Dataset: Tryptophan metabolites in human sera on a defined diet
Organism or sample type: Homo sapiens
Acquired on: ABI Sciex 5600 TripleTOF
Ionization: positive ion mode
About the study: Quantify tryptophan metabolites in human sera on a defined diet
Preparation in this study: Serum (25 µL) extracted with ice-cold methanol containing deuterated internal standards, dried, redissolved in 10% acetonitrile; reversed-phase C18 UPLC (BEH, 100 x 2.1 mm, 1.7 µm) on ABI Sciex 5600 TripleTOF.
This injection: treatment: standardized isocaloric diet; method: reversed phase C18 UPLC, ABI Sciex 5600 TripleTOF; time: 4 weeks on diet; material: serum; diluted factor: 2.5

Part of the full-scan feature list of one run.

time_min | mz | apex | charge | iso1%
15.18 | 251.157 | 1.2e2 | - | -
15.22 | 171.120 | 8.8e2 | - | -
15.22 | 311.222 | 6.1e2 | - | -
15.22 | 257.206 | 6.1e2 | - | -
15.22 | 125.107 | 5.6e2 | - | -
15.22 | 261.252 | 4.5e2 | - | -
15.22 | 411.373 | 4.0e2 | - | -
15.22 | 343.831 | 4.0e2 | - | -
15.22 | 174.652 | 3.8e2 | - | -
15.22 | 403.298 | 3.5e2 | - | -
15.22 | 300.259 | 3.5e2 | - | -
15.22 | 323.294 | 2.4e2 | - | -
15.22 | 438.377 | 2.1e2 | - | -
15.22 | 255.228 | 1.6e2 | - | -
15.26 | 219.236 | 7.1e2 | - | -
15.26 | 145.064 | 2.4e2 | - | -
15.26 | 355.154 | 2.1e2 | - | -
15.26 | 327.117 | 1.4e2 | - | -
15.26 | 335.258 | 1.2e2 | - | -
15.30 | 281.283 | 8.2e2 | - | -
15.30 | 399.304 | 2.8e2 | - | -
15.30 | 299.293 | 2.6e2 | - | -
15.30 | 405.425 | 2.3e2 | - | -
15.30 | 226.242 | 2.1e2 | - | -
15.30 | 355.305 | 1.2e2 | - | -
15.30 | 184.191 | 1.0e2 | - | -
15.33 | 275.307 | 1.0e3 | 1 | 30
15.33 | 461.383 | 8.4e2 | - | -
15.33 | 227.227 | 5.1e2 | - | -
15.33 | 369.309 | 4.1e2 | - | -
15.33 | 439.399 | 4.0e2 | - | -
15.33 | 394.313 | 3.6e2 | - | -
15.33 | 361.319 | 3.0e2 | - | -
15.33 | 395.289 | 1.7e2 | - | -
15.33 | 268.296 | 1.1e2 | - | -
15.37 | 315.295 | 9.7e2 | 2 | 37
15.37 | 419.368 | 8.5e2 | - | -
15.37 | 365.314 | 6.8e2 | - | -
15.37 | 437.390 | 4.6e2 | - | -
15.37 | 117.081 | 4.1e2 | - | -
15.37 | 377.317 | 4.0e2 | - | -
15.37 | 438.348 | 3.7e2 | - | -
15.37 | 266.286 | 2.8e2 | - | -
15.37 | 345.283 | 2.2e2 | - | -
15.37 | 445.376 | 2.2e2 | - | -
15.37 | 363.334 | 1.6e2 | - | -
15.41 | 453.342 | 4.0e2 | - | -
15.41 | 439.354 | 1.9e2 | - | -
15.41 | 344.330 | 1.7e2 | - | -
15.45 | 291.684 | 6.1e2 | - | -
15.45 | 111.126 | 2.2e2 | - | -
15.49 | 237.249 | 5.2e2 | - | -
15.49 | 104.116 | 2.7e2 | - | -
15.49 | 461.422 | 2.0e2 | - | -
15.49 | 269.279 | 1.6e2 | - | -
15.49 | 350.297 | 1.3e2 | - | -
15.53 | 391.406 | 2.1e2 | - | -
15.53 | 220.208 | 1.2e2 | - | -
15.56 | 467.430 | 4.0e2 | - | -
15.56 | 433.387 | 3.1e2 | - | -
15.56 | 374.228 | 1.5e2 | - | -
15.60 | 417.355 | 4.7e2 | - | -
15.60 | 357.325 | 3.9e2 | - | -
15.60 | 395.327 | 3.6e2 | - | -
15.60 | 363.355 | 3.5e2 | - | -
15.60 | 372.229 | 3.1e2 | - | -
15.60 | 443.356 | 2.3e2 | - | -
15.64 | 369.398 | 9.1e2 | - | -
15.64 | 489.422 | 9.1e2 | 1 | 39
15.64 | 181.178 | 9.1e2 | - | -
15.64 | 209.214 | 8.6e2 | - | -
15.64 | 321.251 | 8.5e2 | 1 | 17
15.64 | 279.265 | 7.9e2 | - | -
15.64 | 468.449 | 7.7e2 | - | -
15.64 | 163.165 | 7.0e2 | - | -
15.64 | 228.226 | 6.6e2 | - | -
15.64 | 191.200 | 5.8e2 | - | -
15.64 | 139.125 | 5.7e2 | - | -
15.64 | 462.396 | 5.3e2 | - | -
15.64 | 424.417 | 5.0e2 | - | -
15.64 | 495.455 | 4.7e2 | - | -
15.64 | 464.406 | 4.7e2 | - | -
15.64 | 407.388 | 4.5e2 | - | -
15.64 | 283.211 | 4.1e2 | - | -
15.64 | 337.213 | 4.1e2 | - | -
15.64 | 125.107 | 4.0e2 | - | -
15.64 | 455.368 | 3.8e2 | - | -
15.64 | 496.405 | 3.5e2 | - | -
15.64 | 346.303 | 3.5e2 | - | -
15.64 | 137.146 | 3.4e2 | - | -
15.64 | 393.261 | 3.2e2 | - | -
15.64 | 123.128 | 3.1e2 | - | -
15.64 | 459.368 | 3.1e2 | - | -
15.64 | 367.343 | 3.0e2 | - | -
15.64 | 239.176 | 3.0e2 | - | -
15.64 | 477.416 | 2.9e2 | - | -
15.64 | 185.210 | 2.9e2 | - | -
15.64 | 121.112 | 2.7e2 | - | -
15.64 | 457.350 | 2.4e2 | - | -
15.64 | 481.298 | 2.4e2 | - | -
